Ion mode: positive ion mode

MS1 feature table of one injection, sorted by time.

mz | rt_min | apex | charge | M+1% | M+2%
112.514 | 10.21 | 1.5e1 | - | - | -
153.128 | 10.21 | 1.0e1 | - | - | -
571.240 | 10.23 | 5.5e1 | - | - | -
191.181 | 10.23 | 4.3e1 | - | - | -
376.307 | 10.23 | 2.3e1 | - | - | -
169.979 | 10.23 | 2.0e1 | - | - | -
677.386 | 10.24 | 9.1e1 | - | - | -
678.376 | 10.24 | 3.8e1 | - | - | -
707.805 | 10.24 | 1.4e1 | - | - | -
517.343 | 10.24 | 7.1e0 | - | - | -
701.370 | 10.25 | 9.8e1 | - | - | -
130.970 | 10.25 | 5.9e1 | - | - | -
706.853 | 10.25 | 3.9e1 | - | - | -
191.187 | 10.25 | 3.8e1 | - | - | -
149.140 | 10.25 | 1.2e1 | - | - | -
346.299 | 10.26 | 1.1e2 | - | - | -
728.292 | 10.26 | 2.8e1 | - | - | -
570.233 | 10.26 | 1.6e1 | - | - | -
368.154 | 10.27 | 8.7e1 | - | - | -
574.253 | 10.27 | 1.0e1 | - | - | -
535.253 | 10.27 | 7.1e0 | - | - | -
277.227 | 10.27 | 1.2e1 | - | - | -
1044.483 | 10.28 | 1.3e1 | - | - | -
142.990 | 10.28 | 8.2e0 | - | - | -
677.372 | 10.29 | 8.4e1 | - | - | -
135.123 | 10.29 | 4.5e1 | - | - | -
113.014 | 10.29 | 1.5e1 | - | - | -
335.258 | 10.30 | 1.1e2 | - | - | -
833.204 | 10.30 | 1.6e1 | - | - | -
121.092 | 10.30 | 7.3e0 | - | - | -
390.324 | 10.31 | 9.0e1 | - | - | -
154.994 | 10.31 | 2.6e1 | - | - | -
110.525 | 10.31 | 8.1e0 | - | - | -
284.636 | 10.31 | 8.1e0 | - | - | -
733.301 | 10.32 | 4.8e1 | - | - | -
151.096 | 10.32 | 2.3e1 | - | - | -
370.169 | 10.32 | 9.3e0 | - | - | -
376.307 | 10.33 | 5.0e1 | - | - | -
111.979 | 10.33 | 2.5e1 | - | - | -
111.519 | 10.33 | 2.4e1 | - | - | -
274.868 | 10.33 | 6.1e0 | - | - | -
141.963 | 10.34 | 6.5e1 | - | - | -
366.650 | 10.34 | 3.5e1 | - | - | -
117.963 | 10.34 | 1.6e1 | - | - | -
100.013 | 10.34 | 9.0e0 | - | - | -
1376.761 | 10.34 | 8.1e0 | - | - | -
771.278 | 10.34 | 6.1e0 | - | - | -
707.335 | 10.35 | 1.8e1 | - | - | -
114.976 | 10.35 | 8.1e0 | - | - | -
112.019 | 10.36 | 8.0e1 | - | - | -
366.153 | 10.36 | 7.2e1 | - | - | -
347.303 | 10.36 | 1.3e1 | - | - | -
115.967 | 10.37 | 2.6e1 | - | - | -
154.998 | 10.38 | 2.6e1 | - | - | -
516.325 | 10.38 | 1.7e1 | - | - | -
114.970 | 10.38 | 1.4e1 | - | - | -
477.275 | 10.38 | 8.3e1 | - | - | -
701.375 | 10.38 | 5.0e1 | - | - | -
572.243 | 10.39 | 1.7e1 | - | - | -
195.140 | 10.39 | 9.1e0 | - | - | -
576.219 | 10.39 | 8.1e0 | - | - | -
109.101 | 10.40 | 8.1e0 | - | - | -
336.258 | 10.41 | 2.8e1 | - | - | -
286.127 | 10.41 | 1.5e1 | - | - | -
181.121 | 10.42 | 3.0e1 | - | - | -
285.118 | 10.42 | 1.4e1 | - | - | -
795.181 | 10.42 | 1.0e1 | - | - | -
660.372 | 10.43 | 5.4e1 | - | - | -
110.519 | 10.43 | 9.1e0 | - | - | -
155.001 | 10.44 | 2.3e1 | - | - | -
615.272 | 10.44 | 1.9e1 | - | - | -
126.965 | 10.44 | 1.0e1 | - | - | -
776.272 | 10.44 | 8.0e0 | - | - | -
452.237 | 10.44 | 2.6e1 | - | - | -
141.960 | 10.45 | 5.9e1 | - | - | -
779.301 | 10.45 | 2.1e1 | - | - | -
412.189 | 10.45 | 1.6e1 | - | - | -
186.961 | 10.46 | 5.4e1 | - | - | -
112.957 | 10.48 | 1.6e1 | - | - | -
377.298 | 10.48 | 4.1e0 | - | - | -
286.628 | 10.49 | 1.5e1 | - | - | -
704.314 | 10.50 | 3.7e1 | - | - | -
705.327 | 10.51 | 5.4e1 | - | - | -
100.509 | 10.51 | 3.6e1 | - | - | -
415.217 | 10.52 | 2.0e1 | - | - | -
733.312 | 10.53 | 4.3e1 | - | - | -
354.276 | 10.54 | 1.1e2 | - | - | -
368.148 | 10.55 | 4.3e1 | - | - | -
469.304 | 10.55 | 6.1e0 | - | - | -
293.213 | 10.56 | 2.8e1 | - | - | -
540.297 | 10.56 | 2.0e1 | - | - | -
261.226 | 10.57 | 7.5e1 | - | - | -
144.991 | 10.57 | 7.1e0 | - | - | -
367.665 | 10.60 | 3.3e1 | - | - | -
111.975 | 10.60 | 1.9e1 | - | - | -
368.144 | 10.60 | 2.7e1 | - | - | -
368.654 | 10.60 | 2.0e1 | - | - | -
696.416 | 10.61 | 3.1e1 | - | - | -
492.270 | 10.61 | 3.0e1 | - | - | -
369.136 | 10.61 | 8.7e0 | - | - | -
